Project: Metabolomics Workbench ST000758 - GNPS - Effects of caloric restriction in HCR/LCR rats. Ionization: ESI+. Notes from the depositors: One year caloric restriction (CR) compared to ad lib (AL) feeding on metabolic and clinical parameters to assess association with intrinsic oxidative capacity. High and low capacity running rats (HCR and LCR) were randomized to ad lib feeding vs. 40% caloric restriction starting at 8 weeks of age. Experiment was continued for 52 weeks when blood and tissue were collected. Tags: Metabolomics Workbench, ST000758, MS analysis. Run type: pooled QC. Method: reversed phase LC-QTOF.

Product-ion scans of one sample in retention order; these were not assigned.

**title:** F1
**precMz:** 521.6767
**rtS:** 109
  184.0733, 1000
  504.3453, 431
  104.1078, 199
  86.0987, 48
  125.0000, 46
  339.2926, 45
  503.3347, 25
  445.2730, 24
  258.1108, 23
  504.2474, 23
END

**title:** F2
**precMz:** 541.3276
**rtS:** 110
  541.3290, 1000
  504.3460, 128
  457.2067, 48
  511.7931, 46
  104.1076, 46
  321.2083, 32
  339.2915, 28
  475.2157, 28
  504.2729, 20
  445.1991, 17
  184.0743, 15
  240.0986, 12
  502.7885, 12
  539.5949, 11
END

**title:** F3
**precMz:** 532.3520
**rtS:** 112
  473.2646, 1000
  327.2898, 238
  146.9816, 127
  104.1074, 63
  86.0975, 20
END

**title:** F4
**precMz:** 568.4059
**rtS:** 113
  510.3552, 1000
  184.0733, 248
  568.4090, 125
  492.3435, 38
  509.2703, 28
  104.1083, 21
END

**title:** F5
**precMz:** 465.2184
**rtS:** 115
  235.1484, 1000
  331.1468, 670
  220.1245, 341
  237.1651, 326
  465.2185, 293
  197.0727, 131
  281.1086, 121
  119.0851, 112
  223.1490, 110
  313.1338, 99
  167.0629, 62
  299.1210, 60
  225.0695, 51
  131.0863, 48
END

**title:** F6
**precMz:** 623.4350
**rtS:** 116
  343.1959, 1000
  184.0741, 267
  522.3586, 89
  185.0759, 54
  361.2092, 48
  561.3062, 25
END

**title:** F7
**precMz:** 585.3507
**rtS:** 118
  585.3564, 1000
  510.3521, 193
  444.7544, 156
  171.1452, 122
  59.0616, 119
  184.0775, 62
  104.1087, 59
  510.3685, 56
  113.0959, 43
  280.2252, 41
  567.3067, 39
  525.1265, 38
  133.0884, 29
  251.2101, 26
END

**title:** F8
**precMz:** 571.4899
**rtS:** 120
  372.2312, 1000
  371.2271, 794
  133.0858, 331
  554.4330, 272
  177.1115, 178
  89.0607, 161
  512.2828, 102
  134.0892, 87
  178.1155, 67
  569.6281, 47
  221.1381, 43
  328.2043, 42
  283.1751, 41
  327.2019, 41
END

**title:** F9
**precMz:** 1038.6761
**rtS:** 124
  508.3761, 1000
  1038.6826, 966
  533.2870, 206
  532.2767, 178
  550.3010, 142
  531.2743, 102
  549.3041, 92
  548.3107, 66
  506.3597, 38
  548.2817, 37
  399.2111, 35
  550.3733, 29
  532.3343, 26
  549.2681, 26
END

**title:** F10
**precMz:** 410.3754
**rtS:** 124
  410.3737, 1000
  149.0228, 626
  59.0624, 378
  393.2275, 343
  167.0353, 78
  393.2996, 53
  261.1480, 45
  279.1616, 44
  113.1309, 41
  375.3329, 39
  71.0896, 34
  115.0742, 31
  393.3513, 30
  393.3194, 28
END

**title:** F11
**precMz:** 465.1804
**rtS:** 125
  465.1799, 1000
  259.0134, 409
  448.2363, 236
  213.0518, 234
  345.2095, 103
  195.0400, 78
  147.0218, 62
  409.1248, 50
  235.1454, 44
  113.0001, 44
  165.0346, 43
  283.1726, 43
  117.0119, 41
  311.3117, 33
END

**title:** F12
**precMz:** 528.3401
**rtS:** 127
  511.1889, 1000
  528.3386, 905
  329.2067, 804
  328.2045, 657
  472.1105, 558
  511.4095, 457
  469.2713, 447
  327.2039, 358
  133.0856, 268
  455.1287, 206
  134.0886, 160
  89.0594, 156
  454.1214, 128
  135.0900, 79
END

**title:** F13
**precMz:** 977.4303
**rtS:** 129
  433.1539, 1000
  865.3023, 258
  977.4330, 234
  921.3582, 137
  489.2162, 106
  377.0932, 86
  335.1750, 48
  921.3899, 43
  921.3128, 28
  917.5383, 24
  558.3348, 21
END

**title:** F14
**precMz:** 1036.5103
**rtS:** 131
  531.2742, 1000
  548.3002, 456
  1036.5095, 233
  397.1997, 56
  119.0855, 41
  547.2701, 32
  411.1828, 30
END

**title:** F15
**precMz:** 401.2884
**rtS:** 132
  383.2840, 1000
  120.0864, 466
  384.3126, 445
  289.0687, 386
  240.2284, 352
  383.3248, 333
  119.0832, 248
  196.0904, 238
  341.0968, 210
  341.1176, 210
  149.0261, 208
  71.0901, 191
  239.2429, 176
  97.1153, 112
END

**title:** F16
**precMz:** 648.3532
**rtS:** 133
  118.0871, 1000
  184.0748, 660
  648.3448, 567
  531.2779, 272
  588.1795, 254
  524.3833, 120
  630.4410, 99
  349.2673, 98
  554.2744, 93
  532.1247, 91
  519.8700, 90
  383.3324, 77
  531.1176, 60
  116.1429, 28
END

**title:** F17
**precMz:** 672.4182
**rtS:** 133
  459.2795, 1000
  672.4213, 616
  552.4374, 216
  543.8480, 212
  655.3159, 197
  133.0857, 188
  449.1493, 179
  177.1122, 132
  612.4634, 101
  184.0727, 97
  89.0608, 93
  613.3514, 88
  295.1930, 85
  655.4986, 79
END

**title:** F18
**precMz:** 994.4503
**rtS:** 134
  489.2166, 1000
  433.1545, 705
  994.4573, 464
  506.2408, 380
  865.3046, 239
  977.4279, 223
  377.0919, 203
  921.3906, 55
  104.1084, 47
  321.0277, 33
  977.4874, 25
  531.3940, 24
  505.3487, 24
  464.3241, 23
END

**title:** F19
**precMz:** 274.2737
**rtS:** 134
  274.2718, 1000
  257.2499, 285
  239.1778, 197
  221.1586, 189
  257.2796, 109
  257.1642, 109
  201.1879, 96
  145.1266, 82
  193.1551, 71
  165.1248, 22
END

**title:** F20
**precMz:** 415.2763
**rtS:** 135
  295.1952, 1000
  415.2814, 580
  313.2053, 468
  355.2171, 270
  373.2263, 94
  331.2192, 41
  294.2554, 21
END

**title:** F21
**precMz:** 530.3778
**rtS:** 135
  530.3809, 1000
  471.3074, 340
  341.3067, 176
  347.3132, 50
  274.2746, 19
  131.0084, 14
  86.0973, 9
  528.6800, 9
  104.1084, 8
  291.2887, 8
  427.2765, 7
END

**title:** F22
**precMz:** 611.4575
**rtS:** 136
  295.1955, 1000
  551.4320, 985
  524.3743, 596
  313.2052, 489
  184.0736, 223
  569.4452, 167
  611.4540, 114
  355.2150, 110
  331.2171, 61
  566.3749, 61
  506.3688, 51
  373.2258, 33
  594.4828, 29
END

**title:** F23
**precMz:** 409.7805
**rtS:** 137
  323.2257, 1000
  184.0702, 469
  149.0229, 264
  409.7832, 250
  240.1010, 204
  124.9982, 192
  341.2480, 141
  341.2392, 136
  240.0885, 118
  392.2823, 113
  162.9486, 73
  181.0210, 51
  393.2361, 38
  86.0966, 35
END

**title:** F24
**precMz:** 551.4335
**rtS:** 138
  184.0734, 1000
  534.2891, 971
  295.1950, 755
  313.2058, 330
  119.0859, 220
  185.0762, 210
  120.0889, 117
  533.3820, 86
  414.1935, 64
  238.1680, 58
  237.1648, 54
  413.1931, 41
  133.0650, 39
  400.2098, 38
END

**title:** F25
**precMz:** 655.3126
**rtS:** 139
  655.3154, 1000
  637.3062, 537
  431.1388, 127
  385.1756, 114
  449.1534, 113
  285.1251, 93
  371.1972, 86
  581.2475, 77
  403.1877, 62
  393.0874, 34
  599.2594, 33
  347.1235, 29
  524.3770, 25
  571.4754, 23
END

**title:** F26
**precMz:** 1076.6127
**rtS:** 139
  546.3547, 1000
  1076.6271, 360
  820.5645, 124
  819.5594, 78
  487.2832, 61
  818.5639, 24
END

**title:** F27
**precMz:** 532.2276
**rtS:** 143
  119.0851, 1000
  473.3115, 776
  120.0898, 323
  515.3579, 231
  133.0651, 206
  398.2083, 186
  412.1864, 168
  524.3895, 133
  472.2979, 126
  184.0767, 98
  264.1304, 74
  341.2986, 69
  104.1061, 68
  514.3254, 66
END

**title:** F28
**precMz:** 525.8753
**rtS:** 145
  184.0737, 1000
  507.3636, 461
  185.0765, 261
  104.1080, 214
  125.0002, 89
  105.1110, 60
  86.0979, 56
  342.3093, 55
  508.3675, 46
  523.6915, 32
  448.2885, 28
  186.0774, 22
  258.1110, 22
END

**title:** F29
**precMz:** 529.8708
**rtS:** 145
  471.3103, 1000
  470.3138, 310
  185.0787, 259
  104.1043, 255
  470.2970, 155
  184.0727, 129
  104.1106, 49
  161.0158, 30
END

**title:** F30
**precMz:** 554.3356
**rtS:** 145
  537.1946, 1000
  377.0905, 723
  321.0297, 299
  433.1523, 264
  481.1344, 111
  147.0204, 52
  371.0979, 51
  554.3315, 42
  104.1106, 35
  231.0800, 29
  433.1864, 29
  355.0789, 27
  165.0461, 23
END

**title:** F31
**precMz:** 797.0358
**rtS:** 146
  546.3539, 1000
  797.0398, 880
  524.3730, 809
  487.2799, 227
  506.3584, 79
  184.0731, 73
  104.1089, 44
  538.3810, 27
  794.4914, 23
END

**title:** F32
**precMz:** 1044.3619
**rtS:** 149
  524.3696, 1000
  546.3482, 691
  983.5259, 337
  562.3229, 318
  525.3647, 308
  762.4214, 222
  548.3575, 126
  104.1075, 123
  806.0356, 76
  184.0756, 73
END

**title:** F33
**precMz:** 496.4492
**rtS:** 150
  283.1757, 1000
  479.3941, 310
  133.0856, 231
  89.0607, 140
  177.1118, 130
  239.1491, 40
  184.0727, 37
  195.1218, 31
END

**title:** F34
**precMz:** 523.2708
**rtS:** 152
  523.2745, 1000
  403.2106, 498
  184.0732, 314
  59.0629, 295
  463.2253, 205
  505.3363, 190
  185.0796, 155
  481.2191, 116
  435.1671, 88
  184.0995, 86
  506.3480, 72
  501.3023, 71
  436.1628, 44
  88.1131, 40
END

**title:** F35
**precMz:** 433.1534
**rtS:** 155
  433.1565, 1000
  321.0318, 344
  377.0992, 278
  416.2155, 223
  223.0454, 140
  215.1468, 128
  279.1198, 125
  335.1783, 108
  119.0886, 103
  271.2059, 98
  223.0532, 80
  244.9964, 56
  313.1326, 50
  197.1374, 50
END

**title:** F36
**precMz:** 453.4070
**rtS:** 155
  239.1492, 1000
  240.1534, 748
  436.3709, 620
  133.0866, 277
  89.0617, 190
  134.0897, 84
  177.1126, 76
  178.1163, 41
  151.0963, 33
  195.1252, 32
  90.0635, 32
  196.1318, 21
END

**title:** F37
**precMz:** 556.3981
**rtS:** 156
  556.3899, 1000
  433.1548, 654
  497.3233, 258
  371.2210, 150
  435.1578, 133
  377.0869, 125
  335.1795, 124
  539.2000, 120
  377.1058, 98
  526.8163, 97
  506.3462, 95
  321.0249, 93
  539.3464, 77
  539.4120, 77
END

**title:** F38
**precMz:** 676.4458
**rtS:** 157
  676.4539, 1000
  616.1714, 705
  581.2399, 451
  637.3033, 360
  525.1788, 281
  184.0734, 230
  393.0899, 182
  469.1138, 135
  337.0221, 89
  557.1674, 65
  582.2465, 22
  337.0391, 19
  579.4266, 17
  124.9984, 16
END

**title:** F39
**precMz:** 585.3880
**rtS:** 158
  585.3870, 1000
  219.1754, 833
  220.1782, 824
  221.1820, 388
  512.3058, 53
  203.1474, 35
  383.3282, 30
  164.1173, 26
  583.5261, 22
  220.1055, 18
END

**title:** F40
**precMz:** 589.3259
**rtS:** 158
  589.3277, 1000
  59.0639, 171
  425.1886, 71
END

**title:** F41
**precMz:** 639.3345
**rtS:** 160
  583.2490, 1000
  527.1868, 230
  582.2435, 224
  526.1800, 106
  622.3134, 77
  395.0910, 56
  337.0227, 42
  394.0905, 41
  471.1245, 38
  339.0265, 37
  338.0293, 36
  393.0864, 32
  470.1171, 27
END

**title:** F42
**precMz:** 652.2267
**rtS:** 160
  635.2876, 1000
  184.0730, 295
  579.2249, 118
  582.2595, 33
  644.3062, 31
  637.3169, 31
  470.1969, 27
  581.2438, 22
END

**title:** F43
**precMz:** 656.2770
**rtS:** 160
  639.3102, 1000
  583.2488, 344
  582.2460, 131
  638.3079, 87
  527.1866, 83
  526.1841, 47
  637.2993, 25
END

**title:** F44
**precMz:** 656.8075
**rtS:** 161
  639.3105, 1000
  583.2480, 466
  582.2455, 117
  527.1850, 108
  640.3124, 81
  637.3035, 71
  526.1827, 54
  581.2410, 35
  638.3042, 29
  584.2525, 24
  338.0278, 22
  337.0239, 20
END

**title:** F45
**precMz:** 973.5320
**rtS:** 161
  637.3039, 1000
  638.3085, 833
  639.3117, 284
  654.3305, 264
  655.3347, 233
  581.2424, 181
  582.2462, 126
  656.3378, 75
  583.2477, 34
  525.1807, 31
END

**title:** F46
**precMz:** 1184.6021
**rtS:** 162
  531.2736, 1000
  1184.5955, 443
  548.2989, 112
  637.3030, 99
  397.1999, 45
  654.3293, 26
  411.1809, 25
  119.0861, 24
END

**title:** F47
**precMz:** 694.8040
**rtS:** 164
  637.3060, 1000
  579.5356, 928
  694.8007, 692
  686.2911, 471
  581.2416, 436
  656.2806, 242
  665.2816, 137
  59.0627, 134
  525.1835, 79
  686.7901, 52
  184.0754, 51
  658.2598, 36
  676.4262, 30
  582.2389, 30
END

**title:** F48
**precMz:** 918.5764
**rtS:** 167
  637.3050, 1000
  918.5738, 876
  581.2419, 255
  525.1799, 37
  282.2786, 34
END

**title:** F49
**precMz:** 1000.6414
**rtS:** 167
  364.3423, 1000
  347.3152, 493
  1000.6394, 478
  151.0968, 373
  637.3044, 109
  581.2402, 22
  654.3215, 20
END

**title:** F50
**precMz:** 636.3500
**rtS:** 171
  636.3519, 1000
  576.3281, 120
  184.0732, 84
  520.2999, 69
  461.2274, 46
  104.1084, 38
  520.3184, 30
  473.2278, 21
  576.3571, 17
  517.2571, 16
  162.9450, 14
  533.2795, 11
  236.9803, 7
  198.1485, 7
END

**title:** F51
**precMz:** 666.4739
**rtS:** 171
  184.0748, 1000
  606.3420, 782
  560.2408, 353
  649.3320, 352
  185.0755, 263
  347.3145, 247
  562.3146, 196
  136.0602, 180
  151.0976, 136
  649.2969, 127
  136.0911, 97
  385.2314, 92
  369.2649, 64
  553.2648, 39
END

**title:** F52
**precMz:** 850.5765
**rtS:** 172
  531.2738, 1000
  548.3043, 112
  303.2894, 83
  397.1958, 74
  569.2261, 59
  119.0855, 55
  832.5662, 48
  320.3142, 41
  263.1305, 37
  307.1173, 35
  411.1831, 34
  184.0737, 33
  667.4642, 31
  569.2454, 28
END

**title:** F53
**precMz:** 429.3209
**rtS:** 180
  429.3153, 1000
  383.3311, 220
  369.1937, 135
  411.3035, 128
  412.2467, 114
  267.2701, 92
  97.1086, 55
  123.1144, 47
  127.0439, 32
  59.0631, 22
END

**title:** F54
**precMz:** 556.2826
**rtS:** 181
  539.2534, 1000
  159.0808, 143
  556.2764, 128
  483.1902, 98
  373.1003, 94
  357.0679, 72
  231.0780, 53
  175.0155, 41
  371.1038, 35
  539.1488, 29
  223.0640, 27
  107.0510, 26
  355.0711, 24
  372.1002, 23
END

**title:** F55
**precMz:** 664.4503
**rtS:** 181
  664.4477, 1000
  184.0746, 198
  647.3555, 101
  591.2643, 27
  86.0952, 13
  577.4284, 7
END

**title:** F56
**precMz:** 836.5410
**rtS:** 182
  836.5394, 1000
  818.5341, 152
  184.0729, 105
  553.2509, 44
  777.4594, 41
  554.2689, 20
  801.5533, 19
  818.4223, 16
  554.2501, 16
  800.5293, 13
  818.5952, 12
  306.3186, 11
  553.2704, 8
  653.4971, 6
END

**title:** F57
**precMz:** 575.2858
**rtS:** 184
  433.1542, 1000
  377.0888, 218
  335.1811, 128
  271.2051, 57
  279.1096, 55
  321.0298, 47
  279.1237, 45
  321.0143, 32
  295.1522, 23
  516.3156, 20
END

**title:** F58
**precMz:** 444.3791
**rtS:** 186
  444.3823, 1000
  324.2301, 684
  323.2259, 435
  59.0634, 411
  311.2941, 297
  233.1558, 264
  342.2406, 225
  384.2482, 201
  310.2198, 152
  427.3362, 133
  341.2361, 124
  315.1841, 85
  426.2849, 79
  399.3278, 77
END

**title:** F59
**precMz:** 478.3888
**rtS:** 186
  88.1144, 1000
  478.3845, 839
  461.2784, 149
  443.3047, 132
  401.2451, 99
  299.1919, 86
  418.2398, 81
  327.2376, 72
  461.3033, 64
  205.1435, 43
  461.3572, 43
  59.0664, 31
  223.0640, 30
  177.1676, 26
END

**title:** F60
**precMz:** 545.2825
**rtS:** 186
  435.1704, 1000
  545.2796, 373
  229.0026, 351
  183.0416, 156
  379.1060, 86
  425.2533, 36
  165.0308, 35
  485.2797, 33
END

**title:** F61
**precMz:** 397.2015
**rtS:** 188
  380.2136, 1000
  397.1993, 869
  119.0847, 740
  150.0261, 666
  149.0230, 659
  250.0674, 319
  59.0648, 216
  55.0604, 200
  285.1690, 189
  355.2003, 169
  101.0605, 158
  71.0844, 142
  263.1357, 109
  362.2130, 43
END

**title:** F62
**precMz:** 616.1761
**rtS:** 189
  616.1772, 1000
  557.1693, 151
  377.0871, 41
  367.3416, 33
  433.1513, 27
  473.7623, 24
  614.2408, 18
  614.1813, 15
  496.1842, 14
  443.7576, 13
  405.2098, 12
  383.3361, 12
  581.0774, 12
  321.0354, 11
END

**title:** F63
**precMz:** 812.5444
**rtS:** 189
  812.5423, 1000
  794.5333, 168
  184.0733, 110
  776.5208, 91
  753.4631, 12
  646.4039, 12
  752.5013, 11
  629.4805, 7
  692.4888, 7
  710.4903, 6
  809.9191, 5
END

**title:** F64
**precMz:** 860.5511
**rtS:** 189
  860.5400, 1000
  801.4670, 149
  677.4752, 115
  184.0730, 17
  842.5760, 16
  842.5358, 14
  842.6204, 8
  828.5463, 8
  824.5721, 8
  783.4455, 8
  857.7493, 6
  824.5141, 6
END

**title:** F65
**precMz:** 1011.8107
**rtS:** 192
  1011.8096, 1000
  667.5172, 986
  727.5372, 139
  951.7910, 43
  309.2104, 39
  685.5282, 38
  653.5019, 32
  635.4935, 25
  383.2476, 20
END

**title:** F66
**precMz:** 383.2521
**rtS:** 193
  323.2257, 1000
  383.2557, 380
  341.2370, 350
  359.2464, 30
END

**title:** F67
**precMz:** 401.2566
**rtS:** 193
  323.2252, 1000
  289.0682, 666
  383.3300, 276
  341.2387, 245
  343.1983, 174
  384.3595, 153
  383.2476, 149
  383.2392, 118
  301.1366, 109
  312.3016, 83
  383.3154, 61
  98.9735, 47
END

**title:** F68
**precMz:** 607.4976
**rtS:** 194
  607.5002, 1000
  323.2236, 881
  341.2354, 412
  435.2741, 69
  478.3398, 68
  434.7579, 58
  219.1710, 49
  572.4196, 49
  589.4414, 46
  479.3323, 34
  478.3210, 33
  605.5781, 31
  507.3610, 28
  465.2581, 27
END

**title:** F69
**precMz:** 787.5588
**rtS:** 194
  787.5563, 1000
  443.2679, 939
  727.5370, 449
  667.5169, 171
  309.2109, 125
  383.2484, 86
  653.4955, 73
  635.4888, 67
  327.2220, 62
  401.2559, 56
  461.2791, 46
  475.2971, 19
END

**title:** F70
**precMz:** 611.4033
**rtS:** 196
  553.4063, 1000
  439.2598, 865
  594.3611, 858
  611.4059, 728
  479.3307, 549
  356.0753, 457
  438.7524, 401
  381.1754, 313
  478.3222, 290
  420.2332, 236
  551.2230, 204
  551.3572, 196
  363.1562, 166
  364.1728, 163
END

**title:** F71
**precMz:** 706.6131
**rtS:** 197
  345.3006, 1000
  327.2896, 671
  362.3259, 592
  184.0728, 244
  253.2516, 118
  344.1915, 26
END

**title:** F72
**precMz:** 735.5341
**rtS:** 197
  675.5228, 1000
  391.3416, 554
  675.2125, 309
  408.3130, 202
  718.3448, 191
  451.2744, 182
  617.1813, 177
  675.3325, 148
  615.5194, 141
  429.2275, 118
  615.4907, 106
  327.2916, 103
  185.0747, 97
  233.2050, 94
END

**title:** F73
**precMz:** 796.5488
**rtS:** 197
  796.5445, 1000
  778.5379, 385
  184.0741, 164
  736.4777, 15
  737.4446, 13
  646.3948, 12
  761.5100, 10
  613.4912, 10
  737.4816, 10
  779.5322, 9
  673.5338, 9
  761.4605, 8
  736.4174, 8
END

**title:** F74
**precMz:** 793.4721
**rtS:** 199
  793.4659, 1000
  689.4974, 477
  408.3075, 342
  733.5080, 279
  775.5589, 266
  391.2878, 259
  776.4485, 256
  673.5142, 219
  219.1752, 205
  558.2738, 201
  558.2912, 168
  149.0960, 167
  184.0737, 160
  250.1799, 144
END

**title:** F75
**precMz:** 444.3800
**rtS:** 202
  444.3797, 1000
  59.0628, 442
  324.2341, 154
  342.2498, 47
  328.2182, 46
  384.0041, 37
  175.9487, 34
  310.2182, 34
  88.1125, 30
  323.2188, 23
  427.3017, 20
END

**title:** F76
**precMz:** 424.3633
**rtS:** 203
  424.3610, 1000
  239.1492, 453
  407.3394, 211
  184.0698, 172
  149.0226, 164
  407.3778, 150
  323.2286, 147
  407.3208, 120
  133.0830, 118
  237.1562, 92
  407.2775, 90
  86.0978, 69
  89.0627, 49
  407.2539, 30
END

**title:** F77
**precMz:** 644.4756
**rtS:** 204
  644.4695, 1000
  177.0897, 207
  383.3296, 94
  459.2679, 60
  627.3989, 50
  627.3663, 31
  367.3333, 27
  184.0714, 27
  626.4228, 25
  133.0759, 22
  609.4199, 18
  609.4443, 18
  455.3789, 16
  220.1866, 11
END

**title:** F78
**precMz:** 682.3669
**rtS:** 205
  682.3652, 1000
  637.3378, 330
  665.3314, 97
  609.2761, 77
  531.2813, 64
  622.3456, 56
  665.3650, 51
  581.2784, 38
  525.2202, 36
  353.1918, 25
  177.1094, 21
  680.1833, 20
  296.0784, 19
  665.2993, 19
END

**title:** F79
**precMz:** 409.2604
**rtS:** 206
  149.0238, 1000
  392.2893, 820
  150.0262, 480
  409.2548, 262
  167.0357, 167
  349.2433, 152
  280.1628, 140
  279.1659, 94
  367.2568, 82
  261.1446, 72
  168.0372, 62
  121.0301, 48
  71.0848, 41
  262.1510, 40
END

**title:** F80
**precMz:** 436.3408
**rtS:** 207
  391.2882, 1000
  436.3387, 783
  149.0228, 593
  88.1133, 365
  252.1945, 205
  419.3179, 198
  401.3500, 172
  167.0307, 125
  383.3503, 84
  195.1215, 30
END

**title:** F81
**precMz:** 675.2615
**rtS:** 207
  675.2625, 1000
  637.3099, 169
  637.2910, 106
  285.2911, 69
  581.2908, 65
  637.3714, 46
  284.2953, 38
  392.3035, 36
  581.2565, 33
  285.3011, 11
  637.2701, 11
  525.2026, 10
END

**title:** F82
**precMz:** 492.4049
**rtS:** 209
  102.1286, 1000
  363.1729, 859
  475.2968, 717
  492.4017, 491
  419.2311, 467
  307.1092, 254
  475.2758, 132
  352.1919, 93
  474.3571, 54
  145.1223, 30
END

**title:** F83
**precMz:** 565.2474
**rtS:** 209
  565.2462, 1000
  509.1780, 261
  279.1165, 137
  223.0539, 111
  453.1304, 76
  215.1433, 42
  297.1278, 31
  335.1734, 30
  377.0846, 28
  377.1222, 28
  204.0666, 20
  335.1924, 13
  147.0260, 13
  57.0726, 11
END

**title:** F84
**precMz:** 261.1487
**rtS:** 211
  98.9763, 1000
  99.9784, 234
  141.0040, 194
  159.9972, 189
  158.9952, 188
  140.0027, 155
  54.9884, 119
  159.0304, 107
  201.0466, 84
  141.0418, 80
  158.0138, 74
  201.0242, 72
  178.0078, 56
  177.0428, 56
END

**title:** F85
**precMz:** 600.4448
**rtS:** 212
  600.4465, 1000
  177.0909, 316
  415.2379, 91
  541.3235, 44
  565.3915, 35
  133.0663, 31
  583.3801, 29
  583.5233, 18
  89.0602, 15
  133.0852, 11
  439.3376, 9
  367.3457, 8
  541.3451, 7
END

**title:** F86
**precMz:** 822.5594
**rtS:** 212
  804.5493, 1000
  822.5578, 889
  184.0726, 206
  786.5426, 49
  415.2122, 43
END

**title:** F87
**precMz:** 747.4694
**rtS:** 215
  729.5233, 1000
  618.3201, 333
  184.0724, 269
  506.1946, 253
  747.4688, 234
  562.2558, 132
  730.4265, 114
  674.3623, 96
  413.2750, 80
  185.0751, 64
  456.2097, 59
  674.3873, 59
  276.0963, 56
  730.4625, 55
END

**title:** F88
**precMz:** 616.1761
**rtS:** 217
  616.1765, 1000
  557.1754, 117
  383.3263, 41
  607.4429, 39
  599.4429, 26
END

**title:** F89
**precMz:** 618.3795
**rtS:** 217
  618.3810, 1000
  88.1122, 158
  391.2836, 156
  559.1611, 83
  228.2702, 79
  384.3320, 69
  369.3435, 67
  149.0247, 53
  559.1844, 41
  167.0327, 34
  119.0820, 19
  121.1198, 10
END

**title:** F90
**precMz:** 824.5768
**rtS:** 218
  824.5728, 1000
  806.5685, 439
  788.5635, 420
  184.0724, 157
  764.4323, 54
  698.4792, 42
  762.3100, 29
  806.5306, 22
  806.6121, 15
  788.6180, 15
  185.0755, 11
END

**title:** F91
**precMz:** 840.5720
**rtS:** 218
  840.5685, 1000
  822.5617, 647
  804.5503, 370
  184.0733, 158
  672.4301, 30
END
